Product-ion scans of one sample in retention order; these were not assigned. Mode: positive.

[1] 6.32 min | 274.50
89.0594[11],
103.0387[6],
121.0263[5],
133.0855[15],
149.0224[100],
150.0257[9],
205.0859[10],
207.1217[8],
239.1492[33],
240.1545[4],
253.1279[14],
261.1307[32],
263.1415[5],
265.0359[14]

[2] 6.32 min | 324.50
112.1104[64],
175.0930[25],
214.0167[100],
249.0579[38],
263.1526[19],
265.0351[52],
281.0083[22],
303.1401[23],
304.1756[25],
305.0620[55],
313.1842[17],
317.1170[38],
319.1152[28],
321.1482[19]

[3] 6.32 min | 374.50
149.0227[66],
188.0719[46],
205.0997[30],
265.0351[43],
266.9993[48],
281.0063[26],
355.0705[100],
356.0677[34],
357.0694[32],
361.1900[25],
365.1237[32],
367.1439[24],
371.1024[34],
372.1063[30]

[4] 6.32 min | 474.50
188.0712[33],
205.1009[34],
221.0865[30],
249.0645[80],
265.0392[87],
281.0099[33],
341.0215[61],
369.1232[48],
429.0921[100],
445.1252[82],
446.1254[44],
451.2016[80],
453.1667[71],
467.1840[47]

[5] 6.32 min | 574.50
265.0334[62],
281.0086[100],
555.2069[49],
557.1859[37],
558.2672[93],
559.2667[59],
560.2759[52],
561.2651[82],
565.0533[44],
567.0322[53],
569.2944[36],
570.2984[36],
571.2852[68],
572.2884[90]

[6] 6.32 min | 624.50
221.0862[21],
265.0409[17],
267.0127[11],
281.0139[22],
281.0551[18],
355.0739[77],
356.0770[17],
416.0482[10],
607.2397[14],
610.1809[100],
611.1869[59],
611.3029[18],
612.1877[51],
613.2061[33]

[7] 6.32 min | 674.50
249.0621[43],
265.0360[41],
281.0092[70],
341.0112[46],
355.0722[43],
429.0902[100],
431.0970[42],
469.1209[51],
475.1387[44],
491.1197[55],
655.3571[57],
659.2402[72],
659.4423[73],
672.3568[46]

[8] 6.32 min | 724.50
249.0600[33],
265.0310[41],
281.0089[100],
507.0768[32],
701.2141[75],
702.2245[25],
703.2298[37],
707.2899[41],
711.1589[41],
713.8809[23],
717.1944[66],
718.1901[35],
718.3038[24],
719.2565[28]

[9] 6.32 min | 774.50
243.0525[35],
265.0349[65],
281.0091[100],
549.0611[41],
565.0329[41],
717.1821[77],
718.1892[43],
755.3920[50],
758.2230[83],
759.2175[51],
760.2106[57],
761.2102[70],
766.4343[54],
767.4343[44]

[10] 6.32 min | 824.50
243.0527[57],
265.0362[44],
281.0071[100],
282.0077[36],
283.0000[44],
567.0295[53],
581.0054[44],
717.1755[49],
733.1593[51],
805.3999[44],
814.3896[44],
814.8096[39],
819.8625[39],
822.9202[37]

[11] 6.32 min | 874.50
243.0533[51],
281.0117[100],
549.0790[40],
581.0106[69],
583.0104[44],
697.1938[40],
717.1981[62],
733.1974[41],
855.3078[50],
857.4013[39],
862.4537[51],
869.0874[45],
870.3655[39],
872.3962[39]

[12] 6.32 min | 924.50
243.0498[95],
281.0112[85],
733.1564[59],
901.1937[79],
906.3922[86],
907.0431[80],
907.2698[63],
908.0555[60],
908.4095[59],
909.0170[86],
909.2679[86],
915.3819[63],
920.9025[100],
921.0505[53]

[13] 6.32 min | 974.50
281.0078[100],
565.0534[33],
624.9914[58],
733.1678[47],
752.1253[44],
924.9912[56],
954.9869[36],
956.8121[57],
957.1397[65],
957.7889[65],
959.4392[36],
960.2224[36],
969.3235[50],
969.4650[36]

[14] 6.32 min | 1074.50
281.0095[91],
1050.0369[54],
1051.9751[100],
1052.4982[49],
1053.0364[66],
1054.2145[46],
1056.4991[54],
1056.9812[67],
1060.9044[58],
1064.4369[76],
1064.7687[55],
1064.9760[36],
1069.1232[43],
1072.8525[40]

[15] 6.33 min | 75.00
53.0032[16],
54.0396[4],
55.0556[9],
56.0482[3],
57.0614[3],
59.0503[100],
60.0459[15],
61.0410[15],
69.0455[11],
70.0675[6],
72.0788[4]

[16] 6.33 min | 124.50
58.0644[95],
59.0479[71],
65.0381[59],
70.0625[30],
73.0635[37],
77.0379[31],
79.0539[29],
91.0528[72],
103.0535[28],
115.0525[63],
117.0573[64],
118.0636[100],
118.0842[82],
121.0270[47]

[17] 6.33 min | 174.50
91.0554[17],
115.0548[34],
116.0598[9],
117.0601[25],
118.0658[100],
119.0691[11],
130.0643[7],
142.0655[19],
143.0737[45],
144.0815[38],
145.0839[6],
146.0609[92],
147.0654[13],
170.0611[17]

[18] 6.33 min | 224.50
115.0536[24],
117.0582[25],
118.0641[75],
130.0644[19],
132.0800[31],
142.0648[16],
143.0723[40],
144.0798[46],
146.0592[100],
147.0619[19],
159.0917[24],
170.0604[19],
188.0704[62],
189.0742[25]

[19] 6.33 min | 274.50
89.0601[10],
121.0302[4],
133.0865[14],
146.0612[5],
149.0240[100],
150.0266[12],
205.0877[9],
207.1213[8],
221.1046[4],
239.1503[33],
240.1564[4],
253.1302[19],
261.1340[26],
265.0367[11]

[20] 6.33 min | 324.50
112.1100[93],
188.0694[23],
214.0161[100],
249.0620[41],
263.1496[32],
265.0328[73],
266.1740[25],
281.0090[39],
301.1397[35],
304.1756[38],
305.0642[72],
309.1242[27],
319.1237[33],
321.1462[50]

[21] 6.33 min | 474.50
188.0697[37],
221.0825[45],
249.0609[97],
265.0320[93],
281.0103[43],
341.0186[100],
342.0157[34],
429.0860[60],
445.1199[95],
446.1206[44],
447.1206[38],
451.2041[69],
453.1700[41],
467.1887[33]

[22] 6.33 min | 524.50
147.0637[22],
249.0599[31],
265.0325[56],
281.0030[25],
281.0486[100],
282.0536[36],
415.0350[21],
491.1020[24],
503.1042[34],
505.1032[25],
507.0852[28],
513.2006[33],
517.2609[25],
519.1369[31]

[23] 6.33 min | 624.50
221.0865[25],
265.0387[18],
281.0159[23],
355.0744[94],
356.0761[24],
357.0703[34],
565.0480[18],
600.3597[17],
610.1891[100],
611.1837[85],
611.3011[49],
612.1909[55],
612.3026[32],
613.2098[17]

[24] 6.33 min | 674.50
249.0600[70],
265.0351[63],
281.0082[90],
429.0867[69],
447.1403[82],
475.1375[95],
491.1110[100],
642.4079[56],
654.3677[59],
658.4368[53],
659.2406[61],
665.2430[61],
669.3412[51],
670.3286[49]

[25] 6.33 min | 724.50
243.0501[41],
249.0586[47],
265.0331[61],
281.0075[100],
589.3233[37],
701.2122[79],
702.2166[44],
703.2159[43],
706.1135[50],
706.3829[79],
716.3217[65],
716.8196[58],
717.1779[74],
718.1929[80]

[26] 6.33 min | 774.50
265.0311[54],
274.0929[36],
281.0095[100],
549.0566[41],
565.0400[38],
717.1666[44],
750.4449[40],
758.2203[73],
759.2273[55],
759.3745[35],
760.2209[34],
760.3562[28],
761.1964[41],
769.3441[31]

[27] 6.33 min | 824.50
265.0378[32],
281.0127[100],
533.0941[27],
565.0349[57],
567.0327[31],
581.0363[35],
717.1790[59],
805.1718[33],
809.3045[54],
810.8078[25],
811.0933[37],
819.8607[52],
820.4119[35],
821.3373[25]

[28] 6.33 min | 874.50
243.0560[36],
265.0375[52],
281.0104[100],
717.1776[60],
856.4012[83],
859.0648[46],
860.3879[51],
863.4843[49],
865.0869[35],
866.4234[46],
867.0305[37],
870.3477[44],
871.3637[54],
872.3839[72]

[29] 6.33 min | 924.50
265.0347[48],
281.0081[100],
283.0082[46],
900.9088[49],
901.3770[49],
907.0120[83],
907.3293[44],
909.2573[41],
909.3677[39],
912.2236[42],
912.4667[33],
915.3681[66],
916.5837[33],
921.9988[36]

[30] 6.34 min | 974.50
243.0498[33],
281.0070[100],
283.0062[27],
849.0650[25],
952.7367[33],
956.7381[41],
957.8065[47],
958.1889[29],
959.2317[37],
959.7108[29],
966.3948[41],
966.9972[41],
968.2856[31],
970.9434[53]

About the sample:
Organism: Homo sapiens
Acquired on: TripleTOF 5600+
Run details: material: serum; method: SWATH positive mode; clinical group: NASH with hepatocellular carcinoma
Title: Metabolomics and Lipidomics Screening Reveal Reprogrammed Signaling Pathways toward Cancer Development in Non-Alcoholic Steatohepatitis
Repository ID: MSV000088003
